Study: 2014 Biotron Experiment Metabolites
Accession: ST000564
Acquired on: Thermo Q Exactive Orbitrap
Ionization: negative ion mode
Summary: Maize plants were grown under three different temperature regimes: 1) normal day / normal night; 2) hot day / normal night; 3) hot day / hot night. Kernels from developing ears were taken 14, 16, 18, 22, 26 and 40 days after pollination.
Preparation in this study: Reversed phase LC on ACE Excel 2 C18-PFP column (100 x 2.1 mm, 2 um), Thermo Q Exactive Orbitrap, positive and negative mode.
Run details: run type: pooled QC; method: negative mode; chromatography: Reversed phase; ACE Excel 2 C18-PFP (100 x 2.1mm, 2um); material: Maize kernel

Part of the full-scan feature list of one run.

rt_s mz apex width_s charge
690 93.007 9.5e4 5 -
690 126.020 1.8e4 4 -
690 228.902 1.6e4 10 -
691 290.197 2.2e4 13 -
691 243.977 1.9e4 4 -
691 289.069 3.4e4 9 -
691 140.986 1.1e5 12 -
691 94.925 1.6e4 17 -
692 221.082 1.3e5 9 1
692 248.887 1.6e4 4 -
692 91.021 1.5e4 5 -
692 286.210 1.8e4 4 -
692 417.192 1.6e4 5 -
693 91.013 4.9e4 2 -
693 112.960 2.4e4 2 -
693 294.915 1.5e4 5 -
693 285.207 7.2e4 16 -
693 113.016 4.9e4 4 -
693 447.134 2.1e4 5 -
693 353.194 2.0e4 6 -
693 244.897 1.6e4 5 -
693 112.953 5.0e4 4 -
693 337.163 1.6e4 2 -
694 170.944 1.1e5 184 -
694 315.182 5.3e4 3 -
694 118.927 2.4e4 5 -
694 189.931 1.6e4 11 -
694 113.012 2.0e4 3 -
694 115.920 1.6e4 13 -
695 140.986 1.1e5 5 -
695 75.008 6.0e4 10 -
695 190.991 1.7e4 7 -
695 358.260 1.6e4 5 -
696 115.003 1.7e4 2 -
696 146.961 1.2e5 60 -
697 112.982 1.2e5 21 -
697 183.102 1.6e4 5 -
697 118.927 2.1e4 6 -
697 112.959 1.8e4 2 -
698 171.103 5.3e4 10 -
698 374.969 1.5e4 3 -
698 265.142 9.8e4 4 1
698 264.072 1.8e4 4 -
699 113.017 5.2e4 17 -
699 333.129 3.0e4 4 -
699 330.979 1.0e5 9 1
699 180.075 2.4e4 7 -
699 376.903 1.8e4 32 -
699 271.191 1.5e4 5 -
699 247.059 6.4e4 6 1
699 462.963 2.1e4 5 -
699 94.995 1.8e4 8 -
700 357.092 3.4e4 4 -
700 78.958 3.0e4 52 -
700 211.134 2.2e4 5 -
700 170.986 1.9e4 7 -
700 112.973 6.6e4 7 -
700 387.286 4.8e4 6 1
700 181.087 1.6e4 6 -
700 395.211 8.0e4 5 1
700 417.192 1.6e4 6 -
701 98.024 5.2e4 28 -
701 143.108 1.7e4 12 -
701 360.275 3.5e4 4 1
702 303.145 2.0e4 4 -
702 191.946 1.5e4 8 -
703 112.960 2.2e4 9 -
703 237.116 1.5e4 2 -
703 270.207 4.4e4 4 -
703 135.020 1.8e4 12 -
704 193.907 1.8e4 2 -
704 208.106 1.7e4 4 -
704 112.961 2.6e4 4 -
704 113.012 2.4e4 3 -
705 319.079 1.8e4 4 -
705 407.041 1.7e4 7 -
705 207.103 1.2e5 4 -
705 251.092 1.1e5 4 -
705 93.007 1.0e5 13 -
705 485.019 1.2e5 5 1
705 118.927 2.4e4 6 -
705 553.006 1.9e4 3 -
706 252.100 2.4e4 4 -
706 321.131 1.9e4 4 -
706 254.147 1.6e4 2 -
706 255.160 2.0e4 5 -
707 397.220 1.2e5 6 -
707 113.010 2.0e4 6 -
707 112.966 1.6e4 4 -
707 191.928 1.6e4 5 -
707 253.144 6.3e4 5 -
707 465.207 4.9e4 5 -
707 283.191 1.8e4 4 -
707 75.008 5.7e4 7 -
708 113.110 2.8e4 35 -
708 398.224 2.7e4 5 -
708 112.972 9.1e4 2 -
708 90.994 5.7e4 21 -
708 287.223 2.4e4 5 -
708 273.207 1.9e4 5 -
